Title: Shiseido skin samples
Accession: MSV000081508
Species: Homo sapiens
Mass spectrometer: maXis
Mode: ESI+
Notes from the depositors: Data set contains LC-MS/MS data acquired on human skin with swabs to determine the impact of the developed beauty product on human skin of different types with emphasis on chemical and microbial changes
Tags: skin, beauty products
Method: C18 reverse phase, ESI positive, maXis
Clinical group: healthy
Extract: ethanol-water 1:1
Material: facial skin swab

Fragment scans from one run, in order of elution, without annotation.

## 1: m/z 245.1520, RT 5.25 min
++++ [50-100%]: 245.1519
++ [5-20%]: 157.0305 / 201.1431 / 205.1454 / 210.9524 / 214.9328 / 235.0027
+ [0-5%]: 211.1896

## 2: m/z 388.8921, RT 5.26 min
++++ [50-100%]: 292.8978 / 309.8330 / 316.8576 / 332.8627 / 350.8695 / 367.2078 / 370.8823
+++ [20-50%]: 121.0348 / 199.1053 / 234.8531 / 306.8319 / 310.9239 / 330.8474 / 368.8939

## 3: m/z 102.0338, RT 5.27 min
++++ [50-100%]: 84.9607
+++ [20-50%]: 79.0179 / 88.0231
++ [5-20%]: 100.0317

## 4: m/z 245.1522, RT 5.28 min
++++ [50-100%]: 245.1517
++ [5-20%]: 108.1411 / 200.9435 / 201.0386 / 222.9371 / 223.9409 / 232.9389

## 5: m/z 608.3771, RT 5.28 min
++++ [50-100%]: 608.3754
++ [5-20%]: 103.0760 / 133.0876 / 172.1083 / 310.9042 / 334.3165 / 341.8507 / 350.4036 / 406.8255 / 450.7917 / 471.2977 / 536.0642 / 605.8374 / 605.8752

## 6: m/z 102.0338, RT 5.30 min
++++ [50-100%]: 84.9607 / 97.0289
+++ [20-50%]: 79.0159 / 88.0239 / 91.0262

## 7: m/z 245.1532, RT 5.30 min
++++ [50-100%]: 245.1507
++ [5-20%]: 167.0228 / 198.9292 / 221.9180 / 243.0911
+ [0-5%]: 119.9645 / 233.9253

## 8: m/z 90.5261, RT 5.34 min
++++ [50-100%]: 88.0239
+++ [20-50%]: 89.0217
++ [5-20%]: 79.0159 / 88.0833

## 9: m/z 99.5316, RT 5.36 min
++++ [50-100%]: 79.0191 / 88.0228 / 97.0279
++ [5-20%]: 74.9781 / 82.0213 / 87.0031 / 90.0179 / 91.0276 / 97.0059 / 97.1247

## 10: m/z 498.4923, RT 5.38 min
++++ [50-100%]: 85.0631 / 95.0479 / 117.0893 / 217.1213 / 243.1825 / 285.0149 / 350.9538 / 415.9416 / 433.9400 / 488.5002 / 495.2866 / 498.4958
+++ [20-50%]: 298.1686 / 329.9803

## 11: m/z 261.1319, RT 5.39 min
++++ [50-100%]: 261.1330
++ [5-20%]: 185.9273 / 190.0047 / 209.0991 / 215.8938 / 221.9205 / 231.9275 / 239.9364 / 243.0780
+ [0-5%]: 191.0707 / 216.0791 / 224.9269

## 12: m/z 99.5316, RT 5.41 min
++++ [50-100%]: 88.0233
+++ [20-50%]: 79.0206 / 97.0275
++ [5-20%]: 78.9975 / 82.0120
+ [0-5%]: 90.1111

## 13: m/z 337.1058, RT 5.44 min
++++ [50-100%]: 86.0338 / 136.0049 / 233.1180 / 238.8682 / 254.8843 / 260.9110 / 269.0387 / 272.8885 / 282.8461 / 282.8793 / 295.8957 / 297.8912 / 319.3381
+++ [20-50%]: 214.9204

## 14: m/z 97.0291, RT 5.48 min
++++ [50-100%]: 78.9952

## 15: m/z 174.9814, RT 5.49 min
++++ [50-100%]: 174.9797
++ [5-20%]: 97.9900 / 116.0015 / 138.9572 / 139.0125 / 155.1416 / 156.9718 / 164.9606 / 168.9206

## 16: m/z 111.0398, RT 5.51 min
++++ [50-100%]: 79.0199 / 88.0226 / 97.0296
+++ [20-50%]: 74.9754 / 86.8665 / 87.0043 / 88.0038 / 100.0347
++ [5-20%]: 98.9812 / 100.9128
+ [0-5%]: 99.1004

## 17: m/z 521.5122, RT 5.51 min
++++ [50-100%]: 498.5014 / 507.5000 / 508.0040
++ [5-20%]: 331.1744 / 339.9417 / 349.0550 / 386.9736 / 413.9097 / 451.4943 / 472.1982 / 498.3139 / 498.9905 / 518.7923 / 519.2813

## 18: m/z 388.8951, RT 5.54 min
++++ [50-100%]: 314.8581 / 350.8704 / 352.8742 / 388.8929
+++ [20-50%]: 200.1130 / 292.9009 / 316.1332 / 358.3694 / 361.8724 / 368.8692 / 368.8901 / 372.8933 / 376.8664 / 384.8472

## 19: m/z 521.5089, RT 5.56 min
++++ [50-100%]: 498.5000 / 507.5034
+++ [20-50%]: 89.0659 / 103.0741 / 133.0884 / 248.9243 / 272.1469 / 286.8678 / 291.9799 / 497.8505 / 508.0232 / 516.5162 / 518.7876 / 518.8546

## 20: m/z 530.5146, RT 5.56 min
++++ [50-100%]: 498.4962 / 507.4945 / 527.3295 / 527.8302 / 528.3333
+++ [20-50%]: 103.0816 / 245.1769 / 254.0384 / 254.9073 / 407.3047 / 410.6615 / 422.2454 / 491.4730 / 519.5033

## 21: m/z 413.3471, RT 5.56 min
++++ [50-100%]: 413.3476
++ [5-20%]: 186.1299 / 292.8265 / 294.3539 / 332.8710 / 354.2957 / 356.9250 / 362.3741 / 386.8846 / 387.8340 / 388.8876 / 404.2043 / 411.6933 / 411.7401

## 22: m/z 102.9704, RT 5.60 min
++++ [50-100%]: 84.9602
+++ [20-50%]: 102.9731
++ [5-20%]: 88.0239 / 95.0313

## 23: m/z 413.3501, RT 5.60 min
++++ [50-100%]: 413.3495
++ [5-20%]: 116.9858 / 158.0933 / 186.1182 / 215.0992 / 332.8596 / 359.0512 / 366.8811 / 368.8747 / 386.8892 / 387.2467 / 388.8969 / 396.3376 / 405.3548

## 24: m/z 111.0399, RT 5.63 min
++++ [50-100%]: 74.9778 / 88.0214
+++ [20-50%]: 97.0290 / 100.0122
++ [5-20%]: 88.0570 / 91.0258
+ [0-5%]: 91.0956 / 100.0332

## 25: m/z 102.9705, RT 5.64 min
++++ [50-100%]: 84.9581
+++ [20-50%]: 88.0206 / 90.5263

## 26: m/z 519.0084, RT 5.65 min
++++ [50-100%]: 498.4940 / 507.4970
+++ [20-50%]: 299.9260 / 508.0012
++ [5-20%]: 152.0587 / 170.9766 / 224.0904 / 296.9233 / 395.4834 / 404.4990 / 451.4991 / 455.5234 / 508.0395 / 508.5111

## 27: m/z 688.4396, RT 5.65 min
++++ [50-100%]: 89.0555 / 141.0797 / 193.1269 / 375.3085 / 413.8401 / 417.8397 / 511.9045 / 535.7856 / 599.7045 / 615.5031 / 638.8838 / 639.2965 / 685.3685 / 686.4234

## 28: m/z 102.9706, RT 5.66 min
++++ [50-100%]: 84.9587
++ [5-20%]: 84.9765

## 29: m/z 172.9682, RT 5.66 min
++++ [50-100%]: 153.0908 / 153.9637 / 162.0086 / 165.0987
+++ [20-50%]: 125.0035 / 156.9621

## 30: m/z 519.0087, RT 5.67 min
++++ [50-100%]: 507.4966
+++ [20-50%]: 474.8397 / 487.1491 / 498.5024
++ [5-20%]: 87.0430 / 175.0877 / 205.0377 / 249.9245 / 306.9265 / 324.9942 / 409.7557 / 488.4887 / 507.9962 / 516.4981

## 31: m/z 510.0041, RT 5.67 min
++++ [50-100%]: 507.4977 / 507.9952
+++ [20-50%]: 129.0580 / 227.0645 / 248.9201 / 343.9241 / 393.7298 / 418.8246 / 433.9395 / 454.7874 / 454.9333 / 491.1535 / 498.5022 / 510.0110

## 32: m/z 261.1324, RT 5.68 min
++++ [50-100%]: 261.1313
++ [5-20%]: 173.0795 / 202.8914 / 220.1074 / 223.0464 / 239.9284 / 244.9166 / 244.9471 / 245.9157 / 251.9103 / 252.1206

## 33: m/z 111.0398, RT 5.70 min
++++ [50-100%]: 79.0188 / 87.0058 / 97.0285
+++ [20-50%]: 74.9314 / 92.9806

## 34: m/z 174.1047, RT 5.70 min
++++ [50-100%]: 81.0690 / 108.0555 / 120.9527 / 137.1357 / 139.0313 / 143.0136 / 156.9678 / 163.9638 / 165.0984 / 165.2068

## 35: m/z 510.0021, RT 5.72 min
++++ [50-100%]: 507.4983
+++ [20-50%]: 498.4922 / 507.9966
++ [5-20%]: 158.1134 / 321.9331 / 398.8627 / 414.9348 / 436.4855 / 451.4877 / 498.9945 / 507.6169 / 507.6690 / 508.5006 / 509.9971

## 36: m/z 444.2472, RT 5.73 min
++++ [50-100%]: 444.2444
++ [5-20%]: 196.0673 / 226.8957 / 240.9045 / 279.0657 / 280.9324 / 289.9072 / 321.1227 / 336.3115 / 402.0215 / 419.2330 / 425.2498 / 427.9962 / 442.1609

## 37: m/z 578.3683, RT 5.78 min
++++ [50-100%]: 578.3634
+++ [20-50%]: 117.0924 / 133.0820 / 223.1056 / 417.2892 / 560.4113
++ [5-20%]: 103.0724 / 147.1000 / 261.0794 / 335.8094 / 338.7867 / 446.8576 / 486.8034 / 562.0134

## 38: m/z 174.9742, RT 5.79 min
++++ [50-100%]: 128.1031 / 146.9452 / 156.9631
++ [5-20%]: 137.9934

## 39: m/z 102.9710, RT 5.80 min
++++ [50-100%]: 84.9598 / 88.0233
+++ [20-50%]: 97.0268 / 102.9720
++ [5-20%]: 89.9968 / 90.0234 / 90.0474
+ [0-5%]: 88.0577

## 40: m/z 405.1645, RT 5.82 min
++++ [50-100%]: 405.1597
+++ [20-50%]: 351.1317
++ [5-20%]: 222.9751 / 257.2106 / 279.0866 / 279.1112 / 292.0220 / 330.8560 / 369.1381 / 380.8079 / 387.1484 / 388.1494 / 388.8890 / 397.8823

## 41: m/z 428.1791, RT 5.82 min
++++ [50-100%]: 405.1628 / 423.1767 / 428.1808
+++ [20-50%]: 222.9761 / 307.0914 / 351.1286 / 394.8511 / 406.1600 / 408.1540 / 409.1581 / 410.1711 / 416.9932 / 424.1659 / 425.1735

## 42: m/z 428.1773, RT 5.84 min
++++ [50-100%]: 405.1621 / 424.1735 / 428.1765
+++ [20-50%]: 244.9060 / 261.1776 / 269.0729 / 296.7979 / 313.8824 / 330.8735 / 370.7112 / 387.1550 / 405.4416 / 406.1591 / 409.8657

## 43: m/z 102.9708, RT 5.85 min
++++ [50-100%]: 84.9589
+++ [20-50%]: 97.0294 / 102.9698
++ [5-20%]: 79.0194

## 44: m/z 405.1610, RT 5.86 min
++++ [50-100%]: 405.1611
+++ [20-50%]: 205.9146 / 242.9408 / 279.1132 / 316.8501 / 368.8870 / 370.1469 / 385.8784 / 386.8845 / 387.8394
++ [5-20%]: 241.9457 / 251.0939 / 324.6884 / 370.8896

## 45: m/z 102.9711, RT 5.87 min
++++ [50-100%]: 84.9590
+++ [20-50%]: 92.0233 / 102.9707
++ [5-20%]: 79.0213

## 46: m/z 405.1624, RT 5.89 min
++++ [50-100%]: 405.1595
+++ [20-50%]: 207.0566 / 223.9288 / 241.9427 / 351.1456 / 368.8705 / 370.8771 / 387.1540 / 392.7366 / 396.9852
++ [5-20%]: 353.1222 / 367.3674 / 367.8021 / 395.8663

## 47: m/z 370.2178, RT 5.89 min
++++ [50-100%]: 370.2156
+++ [20-50%]: 168.0555 / 194.9505 / 204.9524 / 205.0687 / 236.1710 / 271.0620 / 274.0322 / 324.1830 / 330.6978 / 333.8915 / 340.3704 / 347.2099 / 353.1985

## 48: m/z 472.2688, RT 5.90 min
++++ [50-100%]: 205.0251 / 243.0873 / 306.8476 / 308.0800 / 342.2153 / 374.2113 / 377.8635 / 387.4091 / 431.5022 / 447.8517 / 451.2132 / 456.8562 / 470.3029 / 472.2757

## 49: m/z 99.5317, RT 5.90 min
++++ [50-100%]: 88.0228
+++ [20-50%]: 79.0162
++ [5-20%]: 89.0255 / 97.0272

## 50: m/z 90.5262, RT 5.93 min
++++ [50-100%]: 88.0212
+++ [20-50%]: 79.0169

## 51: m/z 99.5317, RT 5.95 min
++++ [50-100%]: 88.0222 / 97.0277
+++ [20-50%]: 79.0171
++ [5-20%]: 82.0216 / 87.0051

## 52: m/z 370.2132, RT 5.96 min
++++ [50-100%]: 370.2091
++ [5-20%]: 196.0664 / 205.0328 / 205.0701 / 214.9247 / 242.1017 / 251.0980 / 293.1684 / 307.1811 / 324.1858 / 330.3831 / 333.8748 / 353.1212 / 353.2671

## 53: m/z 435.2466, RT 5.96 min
++++ [50-100%]: 352.1930 / 435.2469
+++ [20-50%]: 196.0482 / 196.0705 / 261.0645 / 281.8981 / 307.1222 / 400.9724 / 419.1737
++ [5-20%]: 225.1868 / 324.1914 / 346.7013 / 355.2954 / 366.8658

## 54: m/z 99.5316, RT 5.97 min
++++ [50-100%]: 88.0229
+++ [20-50%]: 79.0184 / 97.0275
++ [5-20%]: 89.0202 / 97.0114

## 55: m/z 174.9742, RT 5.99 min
++++ [50-100%]: 174.9726
++ [5-20%]: 86.9538 / 125.9684 / 153.0943

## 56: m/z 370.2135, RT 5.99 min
++++ [50-100%]: 370.2118
+++ [20-50%]: 168.0533
++ [5-20%]: 120.0907 / 205.0736 / 214.0771 / 242.0980 / 252.0994 / 259.1122 / 261.0669 / 262.9342 / 271.1571 / 299.9079 / 316.3813 / 353.1052

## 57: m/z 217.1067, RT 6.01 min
++++ [50-100%]: 217.1049
++ [5-20%]: 121.0985 / 162.9395 / 162.9958 / 194.0128 / 198.9557

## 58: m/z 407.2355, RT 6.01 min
++++ [50-100%]: 155.0659 / 205.0703 / 205.9186 / 216.9302 / 223.9323 / 232.9291 / 275.9231 / 285.3406 / 318.8740 / 330.9279 / 352.8544 / 359.2729 / 369.1963 / 392.8689

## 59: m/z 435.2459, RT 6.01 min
++++ [50-100%]: 435.2416
+++ [20-50%]: 196.0669 / 197.0701 / 254.9100 / 263.0818 / 271.9231 / 312.3773 / 328.1895 / 340.3293 / 350.4123 / 393.1534 / 398.8716 / 426.7447
++ [5-20%]: 385.1437

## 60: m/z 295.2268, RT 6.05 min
++++ [50-100%]: 295.2232
+++ [20-50%]: 293.2063
++ [5-20%]: 183.0993 / 191.0321 / 196.0117 / 239.1224 / 261.9036 / 273.1364 / 277.0757 / 277.2136 / 278.1553
+ [0-5%]: 201.1602 / 260.9142

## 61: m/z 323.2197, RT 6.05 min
++++ [50-100%]: 323.2189
++ [5-20%]: 111.0830 / 189.0563 / 213.0578 / 227.1181 / 253.9214 / 273.0303 / 275.1950 / 279.9264 / 281.8918 / 290.9005 / 300.9253 / 321.1415
+ [0-5%]: 321.2412

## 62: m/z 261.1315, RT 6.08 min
++++ [50-100%]: 261.1337
++ [5-20%]: 121.1020 / 181.0122 / 244.0964 / 244.9440
+ [0-5%]: 115.1015 / 250.9752 / 259.1075

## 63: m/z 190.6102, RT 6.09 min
++++ [50-100%]: 167.0205 / 179.1016 / 188.1057
+++ [20-50%]: 85.0652 / 131.0050 / 141.1262 / 149.0138 / 181.0981
++ [5-20%]: 111.0834 / 112.0292 / 118.9366 / 142.1371 / 170.1001 / 172.9520

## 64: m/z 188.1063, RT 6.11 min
++++ [50-100%]: 111.0831 / 141.1295 / 165.0072 / 168.9411 / 170.9632 / 170.9918 / 179.1024
+++ [20-50%]: 134.9411 / 152.9513

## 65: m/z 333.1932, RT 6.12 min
++++ [50-100%]: 333.1931
+++ [20-50%]: 214.0781
++ [5-20%]: 123.1178 / 205.0377 / 205.0765 / 223.0471 / 272.8788 / 279.0747 / 293.9739 / 296.9176 / 313.0349 / 314.1966 / 324.1904 / 331.2025

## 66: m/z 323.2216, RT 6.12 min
++++ [50-100%]: 323.2173
+++ [20-50%]: 97.1058 / 136.0488 / 278.1773 / 315.6680 / 321.2370
++ [5-20%]: 149.1298 / 185.9708 / 268.9264 / 277.9080 / 288.8990 / 294.8865 / 315.1418 / 321.1977

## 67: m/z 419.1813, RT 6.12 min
++++ [50-100%]: 419.1796
+++ [20-50%]: 401.1640
++ [5-20%]: 291.0190 / 303.8368 / 331.8834 / 365.1570 / 366.1450 / 383.1509 / 384.1790 / 395.6563 / 401.2823 / 402.1657 / 403.6809 / 417.2516

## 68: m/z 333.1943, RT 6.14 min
++++ [50-100%]: 333.1940
++ [5-20%]: 174.1041 / 185.1330 / 192.9030 / 205.0372 / 229.7394 / 256.8755 / 259.1049 / 280.8658 / 291.8701 / 295.9148 / 308.9094 / 320.9140 / 331.1837

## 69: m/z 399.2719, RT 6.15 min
++++ [50-100%]: 399.2662
+++ [20-50%]: 279.0754 / 386.0189
++ [5-20%]: 111.1133 / 168.0553 / 184.9407 / 196.0567 / 224.1906 / 239.2415 / 327.8828 / 327.9981 / 359.8639 / 378.0148 / 397.3440

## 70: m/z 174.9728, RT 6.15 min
++++ [50-100%]: 174.9715
++ [5-20%]: 130.0412 / 132.0425 / 150.0453 / 156.9771 / 157.9562 / 162.0759
+ [0-5%]: 148.1634

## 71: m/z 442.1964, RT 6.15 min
++++ [50-100%]: 419.1746 / 437.1998 / 442.1953
+++ [20-50%]: 222.9764 / 401.1642 / 420.1761 / 422.1735 / 438.1888
++ [5-20%]: 242.9947 / 383.1507 / 386.3199 / 404.0063 / 440.2003 / 440.2288

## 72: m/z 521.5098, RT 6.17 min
++++ [50-100%]: 498.4968 / 507.4975
+++ [20-50%]: 251.0821 / 454.9392 / 501.5049 / 507.6513 / 508.4973
++ [5-20%]: 451.9697 / 480.9790 / 497.9118 / 499.7929 / 502.9203 / 518.5381 / 519.5403

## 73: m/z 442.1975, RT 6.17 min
++++ [50-100%]: 419.1765 / 437.1878 / 442.1918
+++ [20-50%]: 383.1517 / 401.1720 / 420.1789 / 438.1938
++ [5-20%]: 232.8891 / 233.0489 / 343.2122 / 365.1436 / 366.1500 / 434.0069 / 439.1694

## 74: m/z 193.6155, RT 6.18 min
++++ [50-100%]: 174.9747
+++ [20-50%]: 107.0820 / 113.0945 / 140.9384 / 176.9837 / 182.1072
++ [5-20%]: 133.0917 / 175.9833 / 177.1127 / 186.0756 / 188.9711

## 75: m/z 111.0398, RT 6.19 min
++++ [50-100%]: 79.0174 / 88.0244 / 100.0333
+++ [20-50%]: 92.9834 / 99.0149

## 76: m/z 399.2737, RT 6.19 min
++++ [50-100%]: 399.2728
++ [5-20%]: 159.0519 / 279.1111
+ [0-5%]: 196.0664 / 247.8890 / 257.1319 / 274.8837 / 296.1706 / 338.9051 / 356.2021 / 357.8619 / 361.2047 / 386.0476 / 397.3034

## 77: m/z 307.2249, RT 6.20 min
++++ [50-100%]: 305.1581 / 307.2252
+++ [20-50%]: 152.0144 / 178.1318 / 193.1225 / 201.1275 / 213.8856 / 236.8628 / 266.9416 / 269.9162 / 272.1158 / 286.0725
++ [5-20%]: 267.9182
+ [0-5%]: 289.1082

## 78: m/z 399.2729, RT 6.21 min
++++ [50-100%]: 399.2722
+ [0-5%]: 196.0311 / 196.0679 / 203.9131 / 217.9031 / 270.1090 / 271.9248 / 279.1094 / 292.9047 / 306.8404 / 310.9173 / 311.9146 / 355.0309 / 389.2045

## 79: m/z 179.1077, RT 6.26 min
++++ [50-100%]: 95.0848 / 97.9930 / 109.0995 / 134.0111 / 160.9705 / 165.1637 / 179.1074
+++ [20-50%]: 116.0077 / 125.9873 / 129.0731 / 144.0009 / 150.0555 / 159.0966 / 162.0056

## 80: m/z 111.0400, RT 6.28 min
++++ [50-100%]: 88.0227
+++ [20-50%]: 91.0255 / 91.1245 / 97.0288 / 100.0332
++ [5-20%]: 99.8919

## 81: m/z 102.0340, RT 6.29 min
++++ [50-100%]: 84.9601 / 88.0216 / 97.0287
+ [0-5%]: 90.8930

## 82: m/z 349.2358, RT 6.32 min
++++ [50-100%]: 349.2350
+++ [20-50%]: 234.1765 / 287.3588 / 297.8910 / 320.8929 / 321.1737 / 329.8867 / 332.8600 / 347.2079
++ [5-20%]: 244.0096 / 300.9092 / 319.8464 / 323.9031 / 341.3994

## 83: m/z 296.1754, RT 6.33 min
++++ [50-100%]: 279.2301 / 296.1724
+++ [20-50%]: 123.1188 / 169.1223 / 177.0629 / 212.9208
++ [5-20%]: 81.0666 / 168.0537 / 214.9353 / 223.0452 / 241.8768 / 242.1230 / 270.9243 / 280.2416

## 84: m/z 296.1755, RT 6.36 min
++++ [50-100%]: 296.1754
+++ [20-50%]: 159.0502 / 177.0580
++ [5-20%]: 169.1271 / 183.1406 / 227.1342 / 235.0522 / 243.1478 / 267.0718 / 276.8871 / 278.8903 / 279.0868 / 279.2251 / 280.2604

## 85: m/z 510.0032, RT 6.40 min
++++ [50-100%]: 498.4922 / 507.5085
+++ [20-50%]: 89.0585 / 115.0726 / 159.0991 / 184.9279 / 284.9536 / 376.2100 / 464.2990 / 469.2421 / 471.7377 / 479.3484 / 507.3340 / 507.9931

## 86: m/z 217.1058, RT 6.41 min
++++ [50-100%]: 217.1032
+++ [20-50%]: 123.1187 / 149.0108 / 167.0206 / 200.0208 / 204.9496
++ [5-20%]: 97.9927 / 101.0961 / 112.9919 / 165.9222 / 167.0449 / 168.0269 / 177.0973 / 182.9357

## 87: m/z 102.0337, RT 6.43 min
++++ [50-100%]: 84.9595 / 97.0281
+++ [20-50%]: 79.0214 / 88.0226
++ [5-20%]: 93.0475

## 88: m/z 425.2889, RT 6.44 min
++++ [50-100%]: 425.2864
++ [5-20%]: 324.3267
+ [0-5%]: 152.0586 / 260.0848 / 301.9062 / 325.3397 / 351.1167 / 359.0539 / 360.9081 / 380.6767 / 386.8588 / 402.2744 / 403.4145 / 421.3457

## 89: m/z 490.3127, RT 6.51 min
++++ [50-100%]: 490.3082
+++ [20-50%]: 283.1530 / 301.1689
++ [5-20%]: 89.0588 / 157.0814 / 159.1154 / 188.1095 / 265.1519 / 302.1773 / 312.3287 / 386.9059 / 394.1992 / 410.8466 / 449.7692

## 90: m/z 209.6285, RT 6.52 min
++++ [50-100%]: 149.0092
+++ [20-50%]: 109.1011 / 112.9885 / 131.0067 / 143.9505 / 167.0251 / 180.0741 / 189.1125 / 198.1211
++ [5-20%]: 151.1617 / 157.9167 / 168.9216 / 185.0276 / 192.1004

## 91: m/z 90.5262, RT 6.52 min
++++ [50-100%]: 88.0226
++ [5-20%]: 84.7166
